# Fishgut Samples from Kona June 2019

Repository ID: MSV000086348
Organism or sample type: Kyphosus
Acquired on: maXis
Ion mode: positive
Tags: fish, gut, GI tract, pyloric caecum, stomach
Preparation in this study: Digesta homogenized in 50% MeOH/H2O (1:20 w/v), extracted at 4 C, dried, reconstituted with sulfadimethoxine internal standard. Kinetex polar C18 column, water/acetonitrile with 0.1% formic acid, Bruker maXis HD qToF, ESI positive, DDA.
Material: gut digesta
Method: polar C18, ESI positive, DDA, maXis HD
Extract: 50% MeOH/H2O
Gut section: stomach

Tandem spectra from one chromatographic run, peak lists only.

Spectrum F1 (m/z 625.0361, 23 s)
393.971 (2), 455.987 (2), 475.994 (2), 477.989 (4), 540.006 (12), 558.018 (3), 622.029 (100), 623.031 (17)

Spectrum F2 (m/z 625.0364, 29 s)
331.955 (2), 393.971 (3), 455.988 (3), 475.994 (3), 477.990 (5), 540.007 (13), 558.017 (4), 622.029 (100), 623.032 (17)

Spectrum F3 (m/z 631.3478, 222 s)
86.097 (10), 110.071 (89), 171.113 (31), 181.098 (33), 187.145 (14), 197.129 (11), 199.108 (38), 211.156 (15), 215.140 (35), 235.120 (12), 243.134 (13), 245.187 (19), 294.182 (18), 312.193 (9), 327.216 (14), 396.212 (15), 410.210 (57), 410.710 (28), 443.286 (35), 444.289 (9), 458.736 (11), 486.257 (10), 487.251 (9), 500.254 (44), 500.755 (24), 509.259 (32), 509.761 (17), 525.317 (9), 553.311 (28), 554.312 (10), 556.795 (15), 565.800 (15), 566.302 (10), 622.342 (12), 622.842 (12), 631.348 (100)

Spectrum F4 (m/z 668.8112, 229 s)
86.096 (8), 101.072 (4), 120.080 (4), 129.066 (5), 129.102 (5), 130.050 (4), 147.077 (5), 167.083 (5), 197.128 (13), 198.127 (4), 212.103 (10), 215.139 (100), 216.143 (13), 225.124 (10), 226.119 (10), 240.099 (4), 243.134 (67), 244.137 (8), 257.124 (5), 281.126 (4), 288.204 (8), 342.202 (8), 354.176 (6), 417.246 (9), 441.672 (6), 449.225 (18), 449.724 (11), 450.228 (4), 489.700 (6), 498.214 (63), 498.714 (36), 499.217 (9), 546.290 (6), 547.747 (10), 548.246 (8), 617.325 (9)

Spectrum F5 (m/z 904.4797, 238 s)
185.093 (5), 185.128 (3), 197.129 (4), 215.139 (4), 226.119 (4), 233.096 (5), 251.107 (9), 256.166 (3), 268.130 (5), 268.166 (13), 286.141 (6), 286.177 (19), 287.180 (3), 312.194 (3), 338.140 (3), 339.204 (10), 354.178 (4), 357.214 (33), 358.217 (7), 371.266 (6), 399.170 (4), 399.260 (11), 417.181 (6), 425.276 (3), 435.191 (100), 436.194 (20), 437.190 (6), 442.304 (7), 452.287 (6), 470.297 (21), 471.301 (6), 506.229 (21), 507.231 (5), 619.311 (3), 755.430 (3), 904.480 (35)

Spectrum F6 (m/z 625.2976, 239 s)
120.081 (13), 157.098 (6), 165.103 (9), 166.087 (2), 185.092 (12), 253.119 (9), 259.109 (2), 276.135 (5), 331.954 (2), 350.172 (27), 351.175 (6), 393.970 (3), 455.989 (3), 475.994 (3), 477.990 (6), 540.007 (12), 541.009 (3), 558.017 (5), 622.029 (100), 623.032 (27)

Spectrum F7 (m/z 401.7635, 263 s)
86.097 (20), 110.071 (90), 111.074 (5), 132.102 (8), 138.066 (8), 166.062 (5), 178.134 (33), 179.137 (5), 183.149 (31), 184.152 (4), 206.128 (8), 211.144 (17), 212.149 (2), 223.155 (94), 224.159 (14), 233.139 (2), 234.125 (5), 235.121 (3), 251.150 (100), 252.153 (13), 308.198 (2), 319.213 (4), 324.228 (2), 330.195 (8), 348.203 (6)

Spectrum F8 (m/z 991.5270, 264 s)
169.135 (10), 197.130 (9), 203.122 (6), 226.117 (10), 231.116 (16), 253.119 (6), 254.150 (11), 287.135 (5), 297.193 (7), 310.211 (6), 325.187 (27), 326.189 (7), 344.202 (16), 354.176 (9), 396.225 (24), 441.254 (9), 483.257 (12), 509.309 (6), 512.328 (6), 540.322 (12), 555.300 (7), 597.341 (8), 626.333 (6), 630.324 (5), 648.336 (100), 649.338 (33), 650.339 (6), 668.379 (19), 669.382 (8), 739.416 (18), 740.415 (7), 761.421 (18), 762.425 (7), 826.452 (11), 827.454 (6), 991.529 (43)

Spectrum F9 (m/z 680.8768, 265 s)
86.096 (4), 110.072 (9), 120.081 (2), 129.066 (3), 129.103 (2), 136.076 (3), 171.078 (3), 183.149 (4), 189.087 (8), 211.143 (2), 217.082 (17), 223.155 (2), 229.117 (2), 229.155 (100), 230.158 (14), 251.151 (5), 316.152 (5), 342.238 (2), 343.159 (2), 365.193 (3), 445.197 (3), 461.291 (2), 466.240 (3), 478.275 (2), 494.239 (3), 559.235 (3), 565.307 (3), 593.307 (4), 607.319 (4), 655.290 (2), 672.318 (4)

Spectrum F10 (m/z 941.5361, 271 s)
86.097 (8), 136.076 (64), 169.134 (23), 181.098 (41), 183.150 (17), 197.129 (22), 211.145 (23), 231.171 (25), 258.108 (16), 264.135 (9), 275.104 (22), 292.130 (100), 293.132 (18), 310.214 (13), 324.228 (14), 404.147 (8), 421.172 (74), 422.176 (17), 441.308 (33), 442.311 (8), 559.329 (7), 615.872 (14), 617.294 (14), 730.376 (25), 730.952 (18), 731.381 (10), 731.455 (16), 731.955 (8), 787.398 (11), 825.954 (16), 826.454 (15), 826.957 (8), 882.495 (14), 882.998 (14), 883.497 (7), 941.536 (77)

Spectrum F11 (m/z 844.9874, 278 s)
86.096 (4), 110.072 (6), 183.149 (39), 187.144 (91), 188.148 (9), 211.145 (44), 212.147 (6), 215.139 (48), 216.143 (3), 217.082 (5), 245.186 (11), 251.151 (5), 316.151 (4), 316.187 (8), 324.228 (3), 342.240 (100), 343.242 (19), 413.206 (5), 431.213 (13), 461.288 (4), 478.281 (3), 494.241 (4), 502.287 (5), 512.273 (5), 530.283 (6), 552.374 (9), 607.320 (7), 659.330 (3), 665.461 (3), 673.869 (4), 722.396 (6), 722.897 (4), 778.934 (3), 802.519 (4), 809.375 (4), 844.988 (10)

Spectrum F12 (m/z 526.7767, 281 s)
110.071 (3), 120.081 (100), 121.084 (10), 141.102 (9), 166.086 (30), 167.090 (4), 169.097 (17), 199.108 (21), 217.134 (41), 218.136 (6), 219.150 (30), 220.153 (5), 227.103 (46), 228.106 (6), 245.129 (31), 246.131 (7), 247.144 (20), 248.148 (4), 265.155 (5), 296.159 (4), 298.144 (3), 298.169 (3), 300.169 (3), 316.167 (8), 318.182 (4), 319.186 (3), 321.198 (3), 326.171 (9), 327.176 (3), 374.171 (6), 415.236 (4), 443.225 (3), 471.225 (8), 472.227 (3), 473.235 (3), 491.250 (2)
